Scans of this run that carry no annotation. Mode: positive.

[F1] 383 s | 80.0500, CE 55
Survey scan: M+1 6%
strong (>30%): 80.0500
medium (5-30%): 53.0394
weak (<5%): 50.0159 51.0237 53.0031 54.0428 55.0186 61.0113 63.9985 65.0392 66.0471 77.0392

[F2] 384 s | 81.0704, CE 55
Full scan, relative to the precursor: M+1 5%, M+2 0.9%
strong (>30%): 79.0548 81.0704
medium (5-30%): 53.0394
weak (<5%): 53.0030 54.0428 55.0550 56.9656 65.0393 66.0471

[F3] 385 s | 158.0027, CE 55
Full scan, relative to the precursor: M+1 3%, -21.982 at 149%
strong (>30%): 97.0079 125.0025
medium (5-30%): 53.0394 55.9352 78.9976 95.0494 106.9921 120.0235
weak (<5%): 55.0551 57.0344 57.0707 60.9872 69.0706 72.0452 72.9378 83.0864 90.9481 111.0235 148.0182

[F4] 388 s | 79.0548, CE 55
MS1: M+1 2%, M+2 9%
strong (>30%): 53.0394 79.0548
medium (5-30%): 63.9985 77.0391
weak (<5%): 50.0159 51.0238 54.0427 55.0187 61.0114

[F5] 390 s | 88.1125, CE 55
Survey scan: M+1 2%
strong (>30%): 61.0292
medium (5-30%): 88.1124
weak (<5%): 57.0343 69.0705 70.0659 71.0498 72.0452

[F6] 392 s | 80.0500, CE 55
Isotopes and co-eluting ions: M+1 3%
strong (>30%): 80.0500
medium (5-30%): 53.0394
weak (<5%): 51.0238 53.0030 54.0428 61.0114 63.9985 65.0393 66.0470 77.0392

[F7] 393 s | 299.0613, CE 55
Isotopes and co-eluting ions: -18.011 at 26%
strong (>30%): 73.0473 91.0579 266.9973 267.9987 268.9962 283.0292 284.0288 285.0286 299.0612
medium (5-30%): 57.0707 77.0061 92.0571 93.0547 105.0335 225.0423 226.0422 227.0409 229.9678 270.9780
weak (<5%): 66.8880

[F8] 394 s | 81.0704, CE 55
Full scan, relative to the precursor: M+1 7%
strong (>30%): 79.0548 81.0704
medium (5-30%): 53.0394
weak (<5%): 53.0031 54.0427 55.0549 56.9655 65.0393 66.0471

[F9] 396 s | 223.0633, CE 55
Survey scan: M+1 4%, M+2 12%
strong (>30%): 73.0475 91.0582 93.0703 209.0112
medium (5-30%): 79.0548 169.0343 171.0134 196.9747 207.0319 210.0114 214.9847
weak (<5%): 57.0707 58.0659 70.0540 79.0216 105.0696 121.0648 136.1121 149.8820 165.0551 180.1745 190.9975

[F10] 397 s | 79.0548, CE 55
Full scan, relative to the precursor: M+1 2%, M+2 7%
strong (>30%): 53.0395 79.0548
medium (5-30%): 63.9985
weak (<5%): 50.0160 51.0238 53.0030 54.0428 55.0187 61.0114 62.0193 77.0391

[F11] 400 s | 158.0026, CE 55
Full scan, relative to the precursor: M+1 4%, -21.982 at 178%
strong (>30%): 97.0079 125.0025
medium (5-30%): 53.0394 55.9352 57.0707 78.9976 95.0495 106.9921 120.0236
weak (<5%): 55.0551 57.0343 60.9872 69.0704 72.0450 72.9377 90.9480 102.0914 105.0450 111.0233 130.0077 139.0178 148.0179

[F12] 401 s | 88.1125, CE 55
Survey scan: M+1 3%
strong (>30%): 61.0292
medium (5-30%): 88.1125
weak (<5%): 57.0343 60.0452 69.0706 70.0659 71.0499 72.0450

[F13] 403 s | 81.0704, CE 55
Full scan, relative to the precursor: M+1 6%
strong (>30%): 79.0548 81.0704
medium (5-30%): 53.0394
weak (<5%): 53.0031 54.0427 55.0551 56.9656 65.0394 66.0472

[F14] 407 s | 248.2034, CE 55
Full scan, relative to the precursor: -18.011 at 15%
strong (>30%): 113.0968 126.1000 128.1156 141.1189 156.1380 171.1568
medium (5-30%): 72.0716 85.0750 87.0905 98.0781 100.0937 102.1093 115.1124 130.1312 139.1035 155.1299 158.1535 169.1413 170.1530 201.1947 225.0423 227.0220

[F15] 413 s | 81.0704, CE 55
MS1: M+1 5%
strong (>30%): 79.0548 81.0704
medium (5-30%): 53.0394
weak (<5%): 53.0031 54.0427 55.0551 56.9655 65.0393 66.0472

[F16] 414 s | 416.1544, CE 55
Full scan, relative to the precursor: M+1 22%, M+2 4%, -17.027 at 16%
strong (>30%): 73.0291
weak (<5%): 74.0323

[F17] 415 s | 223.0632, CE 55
strong (>30%): 91.0582 93.0704 209.0112
medium (5-30%): 73.0475 79.0548 169.0351 207.0321 210.0127
weak (<5%): 58.0657 75.0269 81.0704 121.0649 149.0225 191.0002 196.0321 196.9740 214.9858

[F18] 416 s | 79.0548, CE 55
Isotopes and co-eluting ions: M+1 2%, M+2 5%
strong (>30%): 53.0394 79.0548
medium (5-30%): 63.9985
weak (<5%): 50.0160 51.0238 53.0031 54.0427 55.0186 61.0114 62.0193 77.0392

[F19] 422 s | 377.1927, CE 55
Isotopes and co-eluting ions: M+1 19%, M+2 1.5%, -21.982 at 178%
strong (>30%): 146.1541 199.8091 264.9699 305.1324

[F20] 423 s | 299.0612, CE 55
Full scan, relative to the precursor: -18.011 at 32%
strong (>30%): 73.0474 91.0579 266.9982 267.9985 268.9961 283.0297 284.0299 285.0280 299.0610
medium (5-30%): 90.0401 93.0548 145.0411 226.0428 227.0405
weak (<5%): 64.0839 84.9916 155.8820 231.1922 290.1238

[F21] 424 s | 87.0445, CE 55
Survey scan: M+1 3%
strong (>30%): 87.0445
medium (5-30%): 69.0706
weak (<5%): 55.0186 58.0659 59.0499 70.0659 72.9987

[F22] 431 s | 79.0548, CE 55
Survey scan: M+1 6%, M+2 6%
strong (>30%): 53.0394 79.0548
medium (5-30%): 63.9985
weak (<5%): 50.0160 51.0238 54.0428 55.0187 61.0114 62.0192 77.0392

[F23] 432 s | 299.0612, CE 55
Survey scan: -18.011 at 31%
strong (>30%): 73.0473 91.0579 266.9983 267.9984 268.9968 283.0284 284.0305 285.0284
medium (5-30%): 92.0572 93.0545 114.0735 223.0273 225.0422 227.0406 299.0607
weak (<5%): 79.9391

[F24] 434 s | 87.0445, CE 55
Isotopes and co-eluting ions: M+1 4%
strong (>30%): 87.0445
medium (5-30%): 69.0706
weak (<5%): 58.0659 59.0500 70.0658

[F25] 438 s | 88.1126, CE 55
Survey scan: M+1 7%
strong (>30%): 61.0292
medium (5-30%): 88.1125
weak (<5%): 57.0343 69.0706 70.0658 71.0499 72.0450

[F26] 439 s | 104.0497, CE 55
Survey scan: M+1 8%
strong (>30%): 104.0498
medium (5-30%): 53.0395 95.0495
weak (<5%): 51.0238 77.0393 81.0341 96.0527

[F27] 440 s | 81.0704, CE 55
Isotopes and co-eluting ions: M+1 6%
strong (>30%): 79.0548 81.0704
medium (5-30%): 53.0394
weak (<5%): 53.0031 54.0427 55.0550 56.9656 65.0393 65.9943 66.0472

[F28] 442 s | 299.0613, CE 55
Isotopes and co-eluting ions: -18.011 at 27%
strong (>30%): 73.0476 91.0579 266.9988 267.9997 268.9964 284.0308 285.0278
medium (5-30%): 64.9559 79.0343 93.0546 152.0978 179.0856 225.0433 226.0435 283.0296 292.1068 299.0627

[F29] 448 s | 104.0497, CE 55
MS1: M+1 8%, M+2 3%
strong (>30%): 104.0498
medium (5-30%): 53.0394 95.0495
weak (<5%): 51.0238 77.0392 79.0547 81.0341 96.0528

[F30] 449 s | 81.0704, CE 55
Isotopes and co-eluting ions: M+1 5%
strong (>30%): 79.0548 81.0705
medium (5-30%): 53.0395
weak (<5%): 51.0236 53.0030 54.0427 55.0551 56.9656 65.0394 65.9942 66.0472

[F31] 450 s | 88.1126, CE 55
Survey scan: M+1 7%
strong (>30%): 61.0292
medium (5-30%): 88.1126
weak (<5%): 69.0708 70.0658 71.0500 72.0452

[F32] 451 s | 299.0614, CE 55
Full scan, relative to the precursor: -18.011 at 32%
strong (>30%): 73.0474 91.0579 266.9969 267.9997 268.9958 283.0296 284.0308 285.0275
medium (5-30%): 92.0572 93.0549 203.0458 225.0440 227.0406 299.0612

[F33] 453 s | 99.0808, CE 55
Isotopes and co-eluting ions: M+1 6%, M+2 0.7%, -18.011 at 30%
strong (>30%): 81.0705
medium (5-30%): 55.0551 57.0343 79.0548 99.0808
weak (<5%): 53.0394 69.0707 80.0582 82.0738

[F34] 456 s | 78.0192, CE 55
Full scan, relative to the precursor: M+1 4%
strong (>30%): 53.0395 63.9985
medium (5-30%): 51.0238 61.0115 78.0191
weak (<5%): 50.0160 54.2136 54.3763 55.0188 61.9107 62.7451 69.1727 72.9378

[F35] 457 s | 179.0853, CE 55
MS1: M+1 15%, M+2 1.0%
strong (>30%): 179.0852
weak (<5%): 177.0692

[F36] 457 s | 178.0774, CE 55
strong (>30%): 178.0775
weak (<5%): 55.0187 73.0290 78.0191 101.0236 176.0614

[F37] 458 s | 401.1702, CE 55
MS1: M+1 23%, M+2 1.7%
strong (>30%): 179.0853
medium (5-30%): 59.9775 116.0980 139.8371 178.0757 180.0882 294.1174

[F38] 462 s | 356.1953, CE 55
strong (>30%): 178.0775 179.0853
medium (5-30%): 78.0192 180.0886
weak (<5%): 55.0187 73.0291 101.0236 177.0706

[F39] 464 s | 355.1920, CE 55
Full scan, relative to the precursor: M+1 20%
strong (>30%): 178.0776 179.0853
medium (5-30%): 78.0192
weak (<5%): 55.0187 73.0291 101.0232

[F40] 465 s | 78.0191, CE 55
strong (>30%): 53.0394 63.9986 78.0192
medium (5-30%): 50.0160 51.0238 70.5051

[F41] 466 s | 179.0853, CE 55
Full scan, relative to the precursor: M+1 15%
strong (>30%): 179.0852
weak (<5%): 177.0688

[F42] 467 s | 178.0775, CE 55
strong (>30%): 178.0775
weak (<5%): 55.0187 73.0290 78.0192 101.0236

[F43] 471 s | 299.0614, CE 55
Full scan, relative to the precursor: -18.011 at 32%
strong (>30%): 58.0660 178.0775 179.0852
medium (5-30%): 73.0475 76.0763 91.0579 180.0884 266.9986 267.9974 268.9962 283.0306 284.0304 285.0279
weak (<5%): 52.9558 59.0692 60.0728 62.0088 93.0550 146.9397 299.0620

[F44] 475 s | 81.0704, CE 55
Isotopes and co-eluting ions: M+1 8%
strong (>30%): 79.0548 81.0704
medium (5-30%): 53.0395
weak (<5%): 53.0030 54.0427 55.0551 56.9656 65.0393 66.0472

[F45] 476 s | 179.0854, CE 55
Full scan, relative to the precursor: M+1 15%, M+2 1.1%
strong (>30%): 179.0852
weak (<5%): 177.0693

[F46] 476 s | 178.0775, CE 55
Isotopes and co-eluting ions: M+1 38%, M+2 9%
strong (>30%): 178.0776
weak (<5%): 176.0618

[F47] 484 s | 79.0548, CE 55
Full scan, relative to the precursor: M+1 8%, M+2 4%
strong (>30%): 53.0394 79.0548
medium (5-30%): 63.9985
weak (<5%): 50.0160 51.0238 53.0031 54.0428 55.0187 61.0114 62.0192 77.0392

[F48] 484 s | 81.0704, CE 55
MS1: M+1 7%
strong (>30%): 79.0548 81.0704
medium (5-30%): 53.0394
weak (<5%): 53.0030 54.0427 55.0550 56.9655 65.0394 66.0472

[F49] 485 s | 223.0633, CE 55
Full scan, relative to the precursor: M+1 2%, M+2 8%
strong (>30%): 73.0475 91.0582 93.0703 209.0114
medium (5-30%): 55.0550 57.0706 79.0549 121.0644 149.8218 165.0551 169.0350 196.9760 207.0317 210.0117 213.0158 214.9854
weak (<5%): 53.0395 81.0700 87.9271 95.0494 95.0860 97.8605

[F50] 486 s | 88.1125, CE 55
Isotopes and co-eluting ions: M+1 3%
strong (>30%): 61.0292
medium (5-30%): 88.1125
weak (<5%): 57.0343 69.0707 70.0659 71.0498 72.0451

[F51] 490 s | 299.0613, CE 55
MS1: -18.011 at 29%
strong (>30%): 73.0475 91.0577 266.9987 267.9987 268.9971 283.0301 284.0314 285.0288
medium (5-30%): 92.0570 93.0545 157.8083 225.0431 227.0392 228.0228 299.0598
weak (<5%): 95.0865 111.0594 284.0587

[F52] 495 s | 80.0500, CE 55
strong (>30%): 80.0500
medium (5-30%): 53.0394
weak (<5%): 51.0237 53.0030 54.0429 61.0115 63.9985 65.0394 66.0471 77.0392

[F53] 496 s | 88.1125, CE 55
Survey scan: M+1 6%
strong (>30%): 61.0292
medium (5-30%): 88.1125
weak (<5%): 60.0452 69.0706 70.0658 71.0499 72.0450

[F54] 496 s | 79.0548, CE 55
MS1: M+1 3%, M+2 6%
strong (>30%): 53.0395 79.0548
medium (5-30%): 63.9985
weak (<5%): 50.0160 51.0238 54.0428 55.0187 61.0114 62.0193 77.0392

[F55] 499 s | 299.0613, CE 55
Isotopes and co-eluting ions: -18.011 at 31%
strong (>30%): 73.0475 91.0580 266.9994 267.9994 268.9963 283.0303 284.0296 285.0289
medium (5-30%): 93.0548 106.0383 107.0106 164.0844 225.0432 226.0444 250.2610 299.0613

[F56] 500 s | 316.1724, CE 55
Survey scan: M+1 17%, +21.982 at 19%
strong (>30%): 76.0948 178.0775 179.0853
medium (5-30%): 59.0685 94.1053 180.0886
weak (<5%): 77.0788 95.0856 147.1043 160.1118

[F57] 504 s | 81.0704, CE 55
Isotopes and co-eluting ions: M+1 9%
strong (>30%): 79.0548 81.0704
medium (5-30%): 53.0394
weak (<5%): 53.0030 54.0427 55.0551 56.9657 65.0393 66.0472

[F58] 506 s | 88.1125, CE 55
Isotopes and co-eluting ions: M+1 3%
strong (>30%): 61.0292
medium (5-30%): 88.1125
weak (<5%): 57.0343 60.0452 69.0706 70.0659 71.0498 72.0451

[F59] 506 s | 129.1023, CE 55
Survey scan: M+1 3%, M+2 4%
strong (>30%): 88.1125
weak (<5%): 84.0813 86.0969

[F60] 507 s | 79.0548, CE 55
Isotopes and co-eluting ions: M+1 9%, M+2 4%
strong (>30%): 53.0394 79.0548
medium (5-30%): 63.9985 77.0392
weak (<5%): 50.0160 51.0238 53.0030 54.0428 55.0187 61.0114 62.0192

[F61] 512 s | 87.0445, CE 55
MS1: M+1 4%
strong (>30%): 69.0706 87.0445
medium (5-30%): 55.0187 59.0500
weak (<5%): 53.0032

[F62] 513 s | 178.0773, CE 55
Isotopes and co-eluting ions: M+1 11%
strong (>30%): 178.0774
weak (<5%): 177.0697 178.0450 178.0518 178.1101

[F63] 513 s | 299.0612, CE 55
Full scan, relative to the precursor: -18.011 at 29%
strong (>30%): 73.0476 91.0580 266.9992 267.9998 268.9969 283.0294 284.0312 285.0281
medium (5-30%): 69.0706 83.9766 92.0572 217.1528 225.0432 227.0415 240.0847 299.0607

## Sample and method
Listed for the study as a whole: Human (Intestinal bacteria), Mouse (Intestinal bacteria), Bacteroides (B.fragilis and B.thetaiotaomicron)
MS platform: Thermo Q-Exactive HF
Preparation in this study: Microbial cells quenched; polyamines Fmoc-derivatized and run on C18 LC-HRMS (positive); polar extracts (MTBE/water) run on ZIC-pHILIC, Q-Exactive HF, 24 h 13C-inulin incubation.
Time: 24 h
Material: culture medium supernatant
Treatment: 13C-labelled inulin tracer
Method: Fmoc-derivatization-LC-HRMS
Title: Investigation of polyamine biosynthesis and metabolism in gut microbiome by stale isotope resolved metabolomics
